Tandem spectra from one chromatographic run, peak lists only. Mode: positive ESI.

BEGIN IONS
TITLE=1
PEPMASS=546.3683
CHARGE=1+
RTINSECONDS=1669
537.940 8
529.431 100
528.700 59
527.894 18
511.430 16
510.405 8
501.440 14
490.435 7
488.459 6
487.516 9
486.712 5
483.512 5
473.481 5
469.345 4
459.365 23
449.453 3
434.482 5
433.417 4
427.405 10
416.277 4
415.412 4
407.384 6
391.397 30
357.297 4
349.122 5
279.997 4
239.207 5
123.027 6
END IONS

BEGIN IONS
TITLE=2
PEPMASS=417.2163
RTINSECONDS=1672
417.217 100
399.324 1
375.171 5
363.171 7
361.244 3
361.160 100
319.107 9
307.110 3
305.129 11
305.092 19
263.046 5
149.059 2
137.131 1
123.116 3
109.101 3
95.085 1
END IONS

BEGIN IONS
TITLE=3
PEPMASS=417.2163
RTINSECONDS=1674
400.278 2
399.345 11
375.249 4
363.271 3
362.173 2
361.182 100
319.063 2
305.022 3
END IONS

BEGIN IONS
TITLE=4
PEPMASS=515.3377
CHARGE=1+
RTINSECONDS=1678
497.318 6
459.264 100
443.389 2
441.253 34
422.142 1
403.304 4
403.201 20
402.295 2
394.711 2
385.191 5
356.393 2
347.293 3
347.141 4
330.041 2
292.892 2
282.088 1
248.280 2
163.111 2
149.060 3
135.117 2
135.080 2
123.116 2
123.080 2
109.100 2
END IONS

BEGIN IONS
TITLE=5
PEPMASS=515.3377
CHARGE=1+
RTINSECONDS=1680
498.452 8
497.411 35
496.705 8
480.432 2
479.301 3
473.522 2
472.352 1
471.396 1
470.421 1
469.339 2
459.916 3
459.256 100
457.389 3
455.559 1
452.556 1
442.486 1
441.335 21
427.458 3
415.247 1
413.431 2
403.338 13
402.393 5
393.337 2
357.172 1
337.239 1
331.269 1
309.249 2
267.223 1
END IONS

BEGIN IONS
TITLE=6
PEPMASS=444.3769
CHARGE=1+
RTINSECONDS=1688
427.369 71
426.455 96
425.357 8
416.421 8
409.400 14
399.308 20
389.299 5
388.366 37
387.428 11
386.379 24
384.474 9
381.208 23
371.323 17
356.305 24
345.424 8
325.401 11
322.367 6
318.368 15
317.233 7
314.383 9
311.287 100
301.245 7
300.328 31
285.294 7
257.283 8
224.180 21
223.222 14
195.133 6
END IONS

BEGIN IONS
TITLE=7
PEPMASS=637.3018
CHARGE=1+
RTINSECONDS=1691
628.975 16
619.466 2
582.190 3
581.266 100
525.293 3
502.885 1
449.164 1
393.107 2
END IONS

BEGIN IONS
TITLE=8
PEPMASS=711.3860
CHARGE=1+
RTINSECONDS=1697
702.968 11
694.448 19
693.693 46
693.025 6
681.531 4
676.907 4
674.663 13
665.742 4
655.360 36
653.481 100
652.605 8
651.583 13
648.624 5
637.812 4
635.752 4
623.526 7
617.503 8
613.850 7
610.492 10
607.558 5
599.462 13
591.402 4
581.183 5
557.329 4
509.521 7
493.565 4
370.040 5
309.211 4
END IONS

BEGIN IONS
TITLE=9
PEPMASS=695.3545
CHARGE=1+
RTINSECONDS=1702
683.914 7
678.507 100
677.470 50
659.476 12
657.648 6
649.508 8
639.342 34
637.540 18
636.801 7
635.581 25
608.505 11
594.500 41
593.412 11
577.378 6
565.537 6
564.651 7
563.600 11
536.989 6
521.653 6
510.492 11
493.545 6
491.427 6
428.462 7
399.430 7
395.256 6
312.297 12
311.294 19
309.244 8
END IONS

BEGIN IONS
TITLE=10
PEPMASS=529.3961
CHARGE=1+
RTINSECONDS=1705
529.393 100
521.505 6
520.577 44
512.351 23
511.388 71
501.471 7
494.445 11
493.393 5
485.469 3
482.842 4
473.350 25
471.468 11
469.286 5
466.541 7
459.270 4
456.334 4
447.313 3
441.306 4
399.382 6
377.379 4
375.058 4
367.253 4
363.195 3
345.079 4
325.298 7
301.076 3
269.324 3
181.225 5
END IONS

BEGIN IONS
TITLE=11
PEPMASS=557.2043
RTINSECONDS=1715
548.993 3
540.229 100
539.528 38
538.484 8
522.350 4
521.420 4
501.353 5
499.420 4
497.520 3
496.795 2
494.441 2
483.389 2
427.349 2
413.272 2
409.459 2
397.391 2
371.221 2
356.364 3
340.049 15
337.316 9
336.393 9
329.164 4
283.302 2
274.150 2
269.252 2
197.123 2
183.172 12
123.137 2
END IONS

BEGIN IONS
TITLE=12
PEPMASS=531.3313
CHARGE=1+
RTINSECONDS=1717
488.240 1
475.258 19
473.394 3
446.358 5
443.237 2
441.253 3
419.298 100
419.193 3
418.291 2
404.275 9
401.186 2
377.301 15
377.249 1
309.161 5
276.858 1
268.908 1
265.175 14
250.177 20
243.054 1
235.018 1
222.144 1
197.079 1
151.147 3
140.106 24
123.117 2
123.081 2
119.085 1
109.101 3
END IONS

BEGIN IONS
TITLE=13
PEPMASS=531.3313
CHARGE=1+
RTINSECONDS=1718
522.648 1
514.351 6
513.517 31
512.757 4
501.129 1
496.273 2
495.411 3
487.452 2
486.450 1
485.470 1
475.253 40
473.409 8
471.502 1
457.272 4
446.309 6
443.121 2
441.412 1
419.940 4
419.244 100
417.299 2
404.326 2
391.409 2
377.303 4
255.208 1
250.154 13
249.198 1
179.224 1
140.104 2
END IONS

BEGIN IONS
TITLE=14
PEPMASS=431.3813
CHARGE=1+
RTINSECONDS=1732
414.298 4
413.345 17
386.343 4
375.284 9
343.034 3
340.367 4
273.282 3
272.272 5
245.305 4
244.152 100
229.179 4
228.176 58
227.203 13
226.259 10
211.189 5
209.179 10
208.235 3
198.215 11
193.152 9
191.189 8
181.153 10
175.134 7
173.162 23
163.173 12
149.125 4
131.146 3
107.098 3
95.063 4
END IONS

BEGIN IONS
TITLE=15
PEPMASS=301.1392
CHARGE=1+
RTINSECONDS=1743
284.236 100
283.227 57
273.342 7
265.104 5
255.076 10
245.274 18
243.223 5
241.199 6
240.288 10
231.246 8
227.220 7
217.254 13
201.241 8
191.224 5
189.205 6
177.231 6
173.187 5
161.118 6
157.140 5
151.143 5
149.098 6
97.117 5
END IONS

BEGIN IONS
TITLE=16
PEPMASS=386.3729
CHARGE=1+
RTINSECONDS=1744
369.340 36
368.392 100
358.368 3
354.291 3
351.316 5
342.285 2
341.307 29
340.311 4
333.381 2
331.282 7
330.373 8
329.229 3
328.307 3
326.376 4
323.178 2
316.154 3
315.214 2
302.307 3
301.309 2
300.348 7
298.268 2
270.297 2
260.115 2
256.298 2
229.289 2
218.204 3
217.252 4
190.056 3
END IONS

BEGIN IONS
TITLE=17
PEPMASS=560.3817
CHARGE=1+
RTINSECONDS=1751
515.325 35
459.264 100
448.410 10
441.253 2
421.399 13
417.218 1
403.201 94
347.138 6
336.281 2
227.199 4
171.137 1
102.127 1
END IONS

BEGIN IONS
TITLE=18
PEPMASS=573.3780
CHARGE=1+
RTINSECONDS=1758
565.130 31
564.254 100
556.336 15
555.364 75
538.522 4
537.458 4
528.610 9
527.128 5
517.427 13
516.476 5
515.335 18
513.405 10
510.432 9
492.515 4
491.504 5
487.410 4
485.509 8
474.428 5
461.356 16
438.068 7
433.415 5
429.400 4
426.296 8
419.477 6
383.326 5
378.412 4
336.324 6
305.178 5
END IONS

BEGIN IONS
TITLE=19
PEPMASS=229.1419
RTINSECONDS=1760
212.223 100
211.185 50
200.032 5
187.199 30
185.238 28
183.163 12
173.138 42
169.195 26
152.134 4
144.036 4
141.122 11
137.099 13
130.102 9
125.167 2
112.051 4
96.097 8
57.027 6
END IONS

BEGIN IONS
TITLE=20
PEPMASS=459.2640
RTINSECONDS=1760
459.259 22
403.199 100
402.225 8
347.139 26
291.076 2
149.059 1
123.116 1
END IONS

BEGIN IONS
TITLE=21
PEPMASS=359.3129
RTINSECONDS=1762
342.338 12
341.335 100
331.246 2
317.295 2
303.206 12
289.240 4
287.338 1
275.217 5
267.114 2
261.308 3
251.119 2
247.193 2
243.156 2
233.150 3
219.261 2
217.253 1
215.211 3
205.122 4
203.220 2
201.073 1
191.963 2
191.075 41
179.005 2
177.139 4
163.089 4
137.159 1
135.133 2
123.136 2
END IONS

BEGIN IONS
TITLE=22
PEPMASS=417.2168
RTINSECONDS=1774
400.335 3
399.331 14
389.321 1
375.161 9
363.193 13
362.361 3
361.182 100
359.409 2
357.355 1
319.097 7
307.153 1
305.237 5
295.326 1
291.227 1
277.275 2
197.130 1
179.167 1
151.134 2
149.161 1
132.161 1
123.104 1
95.133 1
END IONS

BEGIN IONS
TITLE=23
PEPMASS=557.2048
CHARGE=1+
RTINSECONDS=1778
548.864 6
540.728 2
539.966 100
538.453 8
527.405 2
525.088 3
522.307 3
521.504 3
512.491 2
501.233 7
499.364 3
496.675 2
494.423 3
493.528 2
475.517 2
473.329 2
472.310 2
455.317 2
427.307 2
399.446 3
347.298 2
340.080 9
337.406 12
336.390 8
313.129 2
291.223 2
239.102 2
183.125 9
END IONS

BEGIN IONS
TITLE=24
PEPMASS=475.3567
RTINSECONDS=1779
475.355 8
458.332 3
457.402 1
419.223 100
418.220 28
417.369 3
363.161 25
362.158 15
361.156 2
332.192 3
331.190 2
326.312 12
325.309 21
309.160 2
307.096 2
208.995 2
196.140 35
195.137 55
191.180 2
151.147 3
149.132 3
123.116 3
123.079 1
121.101 2
111.116 1
109.101 4
97.101 2
95.085 2
END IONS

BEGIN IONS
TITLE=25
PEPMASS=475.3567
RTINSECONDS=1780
459.226 1
458.348 100
457.551 15
420.198 1
419.228 46
418.260 10
417.394 3
363.282 2
332.171 2
331.287 1
325.339 3
END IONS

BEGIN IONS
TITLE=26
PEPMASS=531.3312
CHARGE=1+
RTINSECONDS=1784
514.449 2
513.460 19
512.592 2
496.409 2
495.403 3
487.547 2
486.286 1
485.542 1
475.328 100
474.662 10
473.404 4
457.382 3
450.080 1
446.275 4
441.390 2
419.311 7
418.415 2
401.211 2
391.393 1
377.363 2
263.209 1
237.191 1
END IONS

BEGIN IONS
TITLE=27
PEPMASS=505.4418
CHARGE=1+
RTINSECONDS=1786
505.449 29
497.033 11
488.370 7
487.486 14
469.480 1
459.372 1
449.280 1
447.470 1
433.426 1
417.350 1
394.297 4
393.337 100
351.318 5
281.204 26
239.263 2
END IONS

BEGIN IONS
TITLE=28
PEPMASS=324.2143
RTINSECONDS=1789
307.329 8
296.326 7
282.332 11
280.314 2
279.165 100
278.270 14
268.330 6
266.288 2
263.186 2
254.195 2
253.282 4
250.315 2
232.268 2
222.217 3
221.213 2
219.138 2
211.263 3
198.193 5
170.145 2
155.187 2
151.124 2
138.095 3
137.137 4
125.163 2
124.109 2
110.122 2
109.120 6
98.121 2
END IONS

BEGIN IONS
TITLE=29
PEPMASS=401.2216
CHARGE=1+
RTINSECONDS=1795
401.222 100
383.329 11
365.318 4
345.160 24
311.293 2
300.323 1
289.097 1
271.204 1
253.195 1
229.158 1
219.209 1
189.126 1
177.127 1
175.111 2
163.147 1
159.116 1
149.096 1
149.059 1
147.115 1
137.132 1
135.117 1
123.117 1
109.101 1
95.085 1
END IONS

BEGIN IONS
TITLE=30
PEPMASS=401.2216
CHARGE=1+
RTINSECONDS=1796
384.141 3
383.352 100
365.307 48
355.423 8
346.125 7
345.204 74
311.315 6
301.280 4
289.249 4
285.189 5
275.246 5
271.253 7
257.223 7
253.318 4
247.284 3
245.250 2
239.258 3
233.137 4
229.275 3
217.230 4
205.217 2
203.150 3
191.219 4
177.219 2
175.199 7
163.209 3
149.167 3
135.120 2
END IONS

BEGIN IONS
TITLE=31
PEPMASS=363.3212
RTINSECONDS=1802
346.304 5
345.322 60
327.363 5
321.310 6
317.353 4
308.195 4
307.193 70
305.263 11
293.277 6
291.272 4
289.354 6
287.346 3
265.334 5
252.240 9
251.204 100
249.256 3
247.187 14
237.240 7
233.226 5
223.270 12
205.262 7
195.209 6
179.178 4
148.994 4
137.123 3
133.159 3
121.164 3
109.124 8
END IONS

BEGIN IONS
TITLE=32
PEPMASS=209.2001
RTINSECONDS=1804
209.203 9
191.101 100
167.057 52
153.162 3
149.056 73
147.062 1
139.137 6
135.154 3
133.106 3
113.129 2
68.920 2
END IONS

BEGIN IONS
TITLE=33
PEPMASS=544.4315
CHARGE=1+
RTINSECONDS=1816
535.768 11
528.300 6
527.425 57
526.503 79
521.985 5
514.551 7
511.280 5
509.466 27
508.611 13
499.457 11
489.338 8
488.325 100
487.354 34
486.587 9
485.446 7
484.587 11
483.850 7
481.499 14
473.492 5
457.377 20
432.351 16
430.685 6
415.447 6
390.428 6
381.328 12
354.421 5
336.802 8
227.266 5
END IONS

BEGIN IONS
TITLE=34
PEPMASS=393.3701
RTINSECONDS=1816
393.365 100
376.258 11
375.359 11
357.350 3
351.360 13
335.329 19
281.243 5
233.225 4
193.194 3
191.179 3
165.163 5
163.147 3
151.147 16
150.026 4
149.132 5
149.023 4
137.132 13
135.116 3
127.111 4
125.132 4
123.116 23
121.100 3
113.059 3
111.116 7
109.101 29
107.085 3
97.100 7
95.085 10
END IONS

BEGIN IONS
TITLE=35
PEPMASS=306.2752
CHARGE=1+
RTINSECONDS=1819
289.215 84
288.181 100
278.935 5
271.275 18
268.954 7
264.318 16
251.189 74
250.248 39
248.273 18
246.219 14
234.215 10
223.003 11
222.174 8
219.267 11
218.228 13
206.800 12
205.219 10
191.237 10
187.203 9
179.175 17
166.203 16
164.178 11
161.176 6
135.174 8
133.091 7
125.035 5
110.142 16
81.072 8
END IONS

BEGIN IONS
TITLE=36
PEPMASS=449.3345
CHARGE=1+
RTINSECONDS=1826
432.277 5
431.443 100
430.471 2
421.477 2
417.473 2
413.408 12
405.340 2
403.445 5
393.271 16
391.354 13
389.439 9
376.351 3
375.406 3
349.432 2
347.385 3
327.364 3
323.295 3
321.304 2
307.233 2
305.359 2
291.333 4
263.293 2
207.174 3
183.153 2
165.132 5
149.128 2
137.105 4
123.161 7
END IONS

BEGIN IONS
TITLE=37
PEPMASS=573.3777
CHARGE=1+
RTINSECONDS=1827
564.540 4
563.867 2
556.505 7
555.440 100
554.607 6
545.513 5
538.465 3
537.625 5
529.538 4
528.513 3
517.414 8
516.598 3
515.399 11
513.377 5
511.294 2
499.207 3
497.415 3
486.382 2
462.381 2
461.489 10
460.376 4
447.354 2
426.470 3
405.175 3
393.690 2
339.266 2
286.288 15
123.158 2
END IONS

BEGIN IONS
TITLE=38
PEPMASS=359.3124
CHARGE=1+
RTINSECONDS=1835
342.408 7
341.350 100
323.358 2
313.376 1
301.202 3
299.341 2
289.354 2
287.198 1
275.316 3
271.168 2
261.323 3
257.191 3
251.049 1
247.172 4
243.130 1
233.172 3
219.208 2
217.221 2
215.274 3
205.260 5
203.241 2
201.161 3
192.143 3
191.101 24
189.096 2
177.142 3
149.167 7
135.112 2
END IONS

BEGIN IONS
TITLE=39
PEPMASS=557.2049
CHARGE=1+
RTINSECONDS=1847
549.295 3
548.476 1
541.025 2
539.975 100
538.620 6
525.506 1
522.545 1
521.484 3
520.150 2
512.359 2
511.364 3
501.370 9
500.560 3
499.341 4
497.293 2
496.607 1
483.290 2
481.588 1
469.368 2
445.393 2
443.350 1
427.265 3
411.178 1
353.317 2
339.942 9
337.413 5
295.151 2
183.222 8
END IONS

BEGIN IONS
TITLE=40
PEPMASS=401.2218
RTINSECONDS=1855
401.222 100
383.329 13
365.319 6
355.333 1
345.160 40
341.285 1
289.097 4
271.204 1
253.194 1
247.241 1
229.158 1
219.210 1
215.142 1
177.127 1
175.111 3
173.132 1
163.147 1
163.111 1
159.116 2
157.100 1
147.116 1
135.116 1
133.101 1
123.116 1
121.100 1
109.101 1
97.100 1
95.085 2
END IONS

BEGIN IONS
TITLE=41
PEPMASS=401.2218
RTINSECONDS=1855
384.412 2
383.362 100
365.402 60
346.246 9
345.220 84
338.365 2
311.369 2
289.245 4
285.233 3
281.324 2
275.295 5
257.287 4
253.304 7
245.292 2
243.271 2
233.188 2
219.208 5
217.227 3
215.144 3
205.227 3
203.154 2
201.240 2
191.164 3
189.135 3
185.159 3
177.197 2
175.155 5
149.109 3
END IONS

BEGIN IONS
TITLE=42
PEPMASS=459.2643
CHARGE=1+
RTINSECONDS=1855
441.253 2
403.338 1
403.233 100
403.194 59
402.225 36
401.222 2
385.193 1
347.139 39
346.163 5
345.153 1
291.077 6
197.035 2
149.059 1
END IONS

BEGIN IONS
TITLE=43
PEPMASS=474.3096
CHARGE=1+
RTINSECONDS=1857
418.251 38
418.205 5
417.216 3
362.186 100
361.156 1
325.309 37
306.124 10
195.137 54
167.143 2
151.148 2
149.131 2
139.075 1
137.096 1
123.116 1
123.080 2
109.100 3
95.085 2
END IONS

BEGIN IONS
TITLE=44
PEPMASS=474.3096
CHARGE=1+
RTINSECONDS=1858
458.024 2
457.287 84
455.687 2
439.397 1
429.059 1
419.122 2
418.254 100
362.247 7
348.301 1
347.401 1
331.270 2
325.346 15
END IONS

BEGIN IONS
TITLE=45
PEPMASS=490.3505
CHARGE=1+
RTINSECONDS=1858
472.406 3
434.251 33
433.250 4
378.189 100
377.186 37
322.127 14
321.122 10
283.262 3
253.168 8
252.166 13
251.163 7
235.159 7
234.155 16
233.152 9
207.164 3
206.161 9
205.158 4
203.105 3
191.107 3
177.090 4
163.148 3
139.076 3
135.079 5
121.100 3
109.101 5
109.064 3
99.042 3
97.064 3
END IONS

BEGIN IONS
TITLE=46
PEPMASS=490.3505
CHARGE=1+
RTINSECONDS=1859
473.998 1
473.324 100
472.331 16
455.378 4
445.402 2
435.227 1
434.277 53
433.393 14
432.464 2
378.287 4
377.187 2
347.317 1
329.225 3
273.128 2
252.057 1
151.123 2
END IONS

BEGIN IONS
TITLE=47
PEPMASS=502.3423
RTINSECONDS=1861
467.348 1
457.284 100
401.222 91
265.179 4
251.163 4
247.168 3
233.153 5
221.150 3
205.158 2
END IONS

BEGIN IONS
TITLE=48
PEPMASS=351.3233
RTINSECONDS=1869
351.321 100
333.314 25
315.303 7
293.282 8
275.271 8
207.210 7
197.153 8
193.158 7
183.137 35
179.178 9
179.142 8
165.163 12
165.127 9
155.106 20
151.147 19
151.111 7
149.132 8
141.090 14
137.132 34
137.095 11
125.132 7
123.116 39
123.080 8
113.059 26
111.116 16
109.101 37
97.101 19
95.085 27
END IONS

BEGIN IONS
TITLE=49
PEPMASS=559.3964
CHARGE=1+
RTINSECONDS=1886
551.523 3
550.877 10
542.293 6
541.398 13
517.543 1
515.347 1
503.265 9
501.481 2
499.292 1
496.441 1
485.358 2
471.497 1
407.151 3
385.124 2
362.768 2
333.399 1
283.287 1
255.280 4
250.281 3
228.202 10
227.148 100
199.198 2
END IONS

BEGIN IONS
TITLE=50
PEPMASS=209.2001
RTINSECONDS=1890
191.772 3
191.124 99
190.232 5
179.199 1
173.106 1
167.029 52
153.194 2
151.135 4
149.047 100
139.105 10
135.151 1
133.086 1
123.118 2
85.110 2
END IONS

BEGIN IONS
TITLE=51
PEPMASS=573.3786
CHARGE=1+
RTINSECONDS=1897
522.269 17
515.437 31
461.344 42
420.769 14
401.224 19
325.728 14
287.312 100
286.309 86
274.064 16
145.814 16
111.124 17
102.127 48
END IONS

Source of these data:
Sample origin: Homo sapiens
Mass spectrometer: LTQ Orbitrap Velos
Material: primary human microvascular endothelial cells
Treatment: icMERS-CoV infection
Method: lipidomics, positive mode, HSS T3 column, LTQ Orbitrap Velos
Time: 48 h
Extract: MPLEx chloroform phase (lipids)
Project: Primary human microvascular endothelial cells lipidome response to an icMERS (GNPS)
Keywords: omics, lipidomics, MERS-CoV
MassIVE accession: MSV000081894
